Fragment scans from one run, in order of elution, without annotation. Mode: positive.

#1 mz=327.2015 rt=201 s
(84.0810, 46%) | (86.0967, 41%) | (89.0598, 100%) | (95.0491, 34%) | (119.0856, 37%) | (130.1591, 62%)
(133.0859, 57%) | (137.0598, 33%) | (151.0754, 32%) | (152.0707, 33%) | (161.0962, 34%) | (163.0755, 46%)
(173.0959, 33%) | (177.0908, 33%) | (189.0907, 38%) | (203.1072, 37%) | (217.0855, 53%) | (219.1013, 35%)
(221.0807, 38%) | (245.0812, 35%) | (263.0900, 55%) | (267.2064, 46%) | (283.1116, 41%) | (283.1454, 61%)
(309.0926, 89%) | (309.1228, 50%) | (309.1487, 44%) | (309.1779, 53%)

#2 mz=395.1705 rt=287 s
(109.0648, 35%) | (123.0805, 27%) | (137.0598, 32%) | (157.1012, 30%) | (173.0963, 31%) | (189.0905, 29%)
(199.1117, 30%) | (229.1224, 32%) | (243.1018, 29%) | (243.1376, 29%) | (257.1173, 29%) | (267.0772, 32%)
(271.1327, 35%) | (285.0865, 80%) | (285.1463, 37%) | (313.0803, 83%) | (313.1432, 47%) | (331.1173, 33%)
(331.1544, 56%) | (345.1066, 75%) | (349.1282, 30%) | (349.1638, 33%) | (359.1501, 60%) | (360.1490, 30%)
(377.1227, 45%) | (377.1642, 65%) | (378.1573, 36%) | (395.1665, 100%)

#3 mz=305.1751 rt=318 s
(93.0700, 32%) | (109.0650, 38%) | (119.0858, 34%) | (135.0805, 55%) | (145.1012, 30%) | (151.0756, 29%)
(161.0960, 33%) | (163.0754, 100%) | (165.0909, 32%) | (171.1170, 33%) | (185.0959, 29%) | (189.1270, 33%)
(199.1110, 36%) | (201.1273, 31%) | (203.1054, 33%) | (207.1375, 31%) | (213.1273, 34%) | (214.1229, 64%)
(231.1001, 58%) | (241.1197, 42%) | (245.1190, 33%) | (245.1544, 29%) | (259.0993, 30%) | (259.1347, 51%)
(273.1238, 32%) | (287.0982, 64%) | (287.1314, 61%) | (287.1682, 61%)

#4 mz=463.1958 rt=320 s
(81.0700, 27%) | (95.0492, 20%) | (95.0854, 22%) | (99.0439, 20%) | (107.0856, 21%) | (109.0650, 24%)
(121.0646, 20%) | (123.0806, 26%) | (135.0804, 26%) | (147.0803, 20%) | (149.0963, 22%) | (151.0751, 23%)
(161.0965, 23%) | (173.0963, 24%) | (189.0905, 20%) | (201.0909, 18%) | (202.1800, 24%) | (215.1069, 21%)
(269.1179, 19%) | (279.1382, 19%) | (371.1497, 26%) | (381.1725, 21%) | (399.1363, 21%) | (399.1870, 26%)
(417.1461, 21%) | (445.1434, 23%) | (445.1949, 51%) | (463.2021, 100%)

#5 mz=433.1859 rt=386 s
(93.0700, 26%) | (95.0492, 28%) | (107.0856, 29%) | (109.0648, 35%) | (119.0856, 31%) | (121.0648, 25%)
(121.1012, 28%) | (123.0805, 42%) | (133.1010, 29%) | (135.0804, 27%) | (145.1014, 27%) | (147.0803, 25%)
(149.0961, 35%) | (151.0753, 30%) | (161.0960, 32%) | (165.0911, 28%) | (173.0959, 27%) | (177.0907, 26%)
(189.0908, 27%) | (267.1379, 25%) | (309.1487, 29%) | (323.1647, 27%) | (369.1693, 45%) | (387.1796, 37%)
(397.1588, 32%) | (415.1710, 71%) | (415.2177, 25%) | (433.1806, 100%)

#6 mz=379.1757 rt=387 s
(81.0700, 30%) | (95.0493, 33%) | (95.0855, 30%) | (107.0856, 36%) | (109.0648, 37%) | (119.0854, 34%)
(121.1012, 27%) | (123.0805, 30%) | (133.1011, 32%) | (135.0806, 28%) | (145.1012, 28%) | (149.0961, 28%)
(152.0705, 40%) | (161.0961, 34%) | (171.1168, 32%) | (173.0957, 31%) | (203.1063, 29%) | (212.0922, 30%)
(255.1374, 36%) | (269.1532, 33%) | (297.1485, 38%) | (301.1437, 34%) | (315.1592, 66%) | (333.1684, 42%)
(343.1542, 40%) | (361.1642, 79%) | (362.1658, 30%) | (379.1727, 100%)

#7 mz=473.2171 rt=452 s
(81.0700, 72%) | (83.0493, 50%) | (93.0699, 67%) | (95.0493, 56%) | (95.0855, 69%) | (97.0648, 51%)
(105.0701, 53%) | (107.0855, 87%) | (109.0649, 56%) | (109.1013, 77%) | (119.0855, 75%) | (121.0647, 48%)
(121.1011, 86%) | (123.0804, 71%) | (133.1013, 66%) | (135.0802, 59%) | (137.0962, 50%) | (149.0964, 68%)
(159.1165, 59%) | (161.0962, 82%) | (173.0961, 69%) | (175.1112, 49%) | (187.1116, 49%) | (191.1068, 48%)
(321.1484, 57%) | (357.1699, 89%) | (455.1987, 100%) | (456.2428, 53%)

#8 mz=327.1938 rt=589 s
(81.0700, 42%) | (86.0966, 23%) | (93.0700, 40%) | (95.0856, 52%) | (105.0700, 30%) | (107.0856, 30%)
(109.1013, 37%) | (119.0856, 36%) | (121.0647, 21%) | (121.1011, 33%) | (123.1168, 18%) | (131.0856, 20%)
(133.1010, 28%) | (137.0961, 29%) | (145.1012, 50%) | (147.1169, 19%) | (149.0962, 18%) | (157.1012, 22%)
(159.0807, 21%) | (159.1165, 21%) | (171.1168, 18%) | (173.0961, 23%) | (189.1273, 32%) | (197.1326, 21%)
(225.1284, 28%) | (281.1904, 19%) | (309.1852, 43%) | (327.1956, 100%)

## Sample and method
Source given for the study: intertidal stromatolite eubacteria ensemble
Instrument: Q Exactive
Run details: method: C18 reverse phase, positive ESI, Q Exactive; material: pool water (dissolved organic matter); setting: stromatolite barrage pool; site: S6
Project: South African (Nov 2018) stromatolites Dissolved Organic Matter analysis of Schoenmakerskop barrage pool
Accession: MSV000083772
